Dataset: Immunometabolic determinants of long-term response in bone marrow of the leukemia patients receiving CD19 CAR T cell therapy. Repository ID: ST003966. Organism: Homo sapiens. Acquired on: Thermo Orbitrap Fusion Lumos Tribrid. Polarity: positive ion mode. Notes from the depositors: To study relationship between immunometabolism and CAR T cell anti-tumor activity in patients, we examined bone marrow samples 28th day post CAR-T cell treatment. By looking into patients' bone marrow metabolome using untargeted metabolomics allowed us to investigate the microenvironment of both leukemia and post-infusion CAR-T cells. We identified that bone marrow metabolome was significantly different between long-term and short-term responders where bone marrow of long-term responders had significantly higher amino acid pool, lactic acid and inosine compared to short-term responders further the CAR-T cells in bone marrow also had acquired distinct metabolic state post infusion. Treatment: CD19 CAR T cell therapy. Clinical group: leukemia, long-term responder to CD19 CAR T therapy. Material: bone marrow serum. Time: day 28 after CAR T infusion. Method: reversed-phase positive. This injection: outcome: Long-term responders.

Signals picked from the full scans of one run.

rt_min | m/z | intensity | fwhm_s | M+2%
5.93 | 239.1491 | 3.3e6 | 5 | -
5.93 | 125.9862 | 1.4e6 | 7 | -
5.93 | 261.1309 | 1.3e6 | 5 | -
5.93 | 293.1913 | 9.7e5 | 2 | -
5.93 | 532.2325 | 7.9e5 | 2 | -
5.94 | 138.9860 | 1.6e6 | 5 | -
5.94 | 208.1162 | 1.0e6 | 3 | -
5.94 | 207.1128 | 7.3e5 | 3 | -
5.95 | 316.2120 | 1.0e6 | 2 | -
5.96 | 128.9507 | 1.2e6 | 10 | -
5.96 | 467.1771 | 6.6e5 | 2 | -
5.97 | 577.5140 | 1.1e6 | 2 | -
5.97 | 577.7145 | 9.7e5 | 2 | -
5.97 | 577.3132 | 8.2e5 | 2 | -
5.97 | 130.9664 | 6.8e5 | 14 | -
5.97 | 577.9152 | 5.7e5 | 2 | -
6.00 | 249.1599 | 7.8e5 | 2 | -
6.00 | 158.1176 | 6.2e5 | 3 | -
6.00 | 378.2080 | 2.7e6 | 5 | -
6.00 | 472.4751 | 1.9e6 | 2 | -
6.00 | 472.7258 | 1.9e6 | 2 | -
6.00 | 629.6310 | 1.4e6 | 2 | -
6.01 | 130.1590 | 1.8e6 | 3 | -
6.01 | 827.7551 | 1.6e6 | 3 | -
6.01 | 125.9862 | 1.5e6 | 7 | -
6.01 | 181.0837 | 1.3e6 | 2 | -
6.01 | 130.0079 | 8.5e5 | 10 | -
6.01 | 141.0910 | 7.9e5 | 3 | -
6.01 | 733.2284 | 6.5e5 | 2 | -
6.01 | 178.2887 | 6.1e5 | 2 | -
6.01 | 621.0681 | 6.0e5 | 2 | -
6.02 | 261.1446 | 5.1e6 | 2 | -
6.02 | 709.7914 | 4.5e6 | 3 | -
6.02 | 827.9220 | 4.3e6 | 2 | -
6.02 | 828.4232 | 4.2e6 | 3 | -
6.02 | 710.2210 | 4.1e6 | 3 | -
6.02 | 710.3644 | 2.8e6 | 2 | -
6.02 | 621.3187 | 1.9e6 | 2 | -
6.02 | 621.1931 | 1.9e6 | 2 | -
6.02 | 709.6486 | 1.9e6 | 2 | -
6.02 | 710.5075 | 1.7e6 | 2 | -
6.02 | 621.4441 | 1.6e6 | 3 | -
6.02 | 138.9860 | 1.5e6 | 17 | -
6.02 | 993.5050 | 1.4e6 | 2 | -
6.02 | 993.7050 | 1.3e6 | 2 | -
6.02 | 621.5695 | 1.3e6 | 2 | -
6.02 | 140.9820 | 1.3e6 | 3 | -
6.02 | 993.3042 | 1.1e6 | 2 | -
6.02 | 164.9940 | 1.0e6 | 123 | -
6.02 | 993.9055 | 9.3e5 | 2 | -
6.02 | 994.1058 | 6.9e5 | 2 | -
6.03 | 316.1545 | 1.2e6 | 3 | -
6.05 | 645.3314 | 1.2e6 | 2 | -
6.05 | 905.4831 | 1.1e6 | 2 | -
6.05 | 484.2095 | 8.9e5 | 2 | -
6.05 | 323.1421 | 6.5e5 | 2 | -
6.08 | 151.0965 | 7.3e5 | 20 | -
6.08 | 706.3687 | 6.0e5 | 2 | -
6.11 | 599.3902 | 6.3e5 | 2 | -
6.13 | 283.1752 | 2.3e6 | 3 | -
6.13 | 300.2015 | 2.1e6 | 3 | -
6.13 | 305.1573 | 9.7e5 | 3 | -
6.13 | 207.1492 | 8.4e5 | 2 | -
6.15 | 316.2120 | 4.5e6 | 2 | -
6.15 | 247.1442 | 7.8e5 | 2 | -
6.16 | 295.1292 | 2.1e6 | 2 | -
6.16 | 360.7422 | 5.7e5 | 3 | -
6.17 | 128.9508 | 1.1e6 | 11 | -
6.17 | 300.1015 | 1.1e6 | 2 | -
6.17 | 126.1365 | 1.0e6 | 19 | -
6.18 | 364.1669 | 6.6e5 | 2 | -
6.18 | 650.3149 | 6.3e5 | 2 | -
6.18 | 151.0965 | 5.8e5 | 9 | -
6.19 | 294.8615 | 8.1e5 | 2 | -
6.19 | 441.7879 | 5.9e5 | 3 | -
6.20 | 300.1992 | 2.0e6 | 3 | -
6.20 | 599.3903 | 7.2e5 | 3 | -
6.22 | 614.3142 | 2.7e6 | 2 | -
6.22 | 114.0913 | 1.1e6 | 9 | -
6.24 | 272.1858 | 6.6e5 | 2 | -
6.25 | 572.7119 | 5.2e6 | 3 | -
6.25 | 572.9123 | 4.0e6 | 2 | -
6.25 | 572.5114 | 3.0e6 | 3 | -
6.25 | 573.1128 | 2.9e6 | 2 | -
6.25 | 715.6380 | 2.6e6 | 3 | -
6.25 | 348.1354 | 1.8e6 | 3 | -
6.25 | 715.3871 | 1.5e6 | 3 | -
6.25 | 573.3131 | 1.2e6 | 3 | -
6.25 | 536.2714 | 1.2e6 | 3 | -
6.25 | 128.9507 | 1.1e6 | 4 | -
6.26 | 703.9574 | 3.6e6 | 3 | -
6.26 | 704.1577 | 3.3e6 | 3 | -
6.26 | 704.3581 | 2.4e6 | 3 | -
6.26 | 879.6940 | 2.3e6 | 3 | -
6.26 | 704.5588 | 1.5e6 | 4 | -
6.26 | 703.7568 | 1.4e6 | 4 | -
6.26 | 879.4434 | 1.1e6 | 3 | -
6.26 | 126.1365 | 1.1e6 | 8 | -
6.26 | 145.0352 | 7.0e5 | 66 | -
6.26 | 154.9902 | 6.2e5 | 32 | -
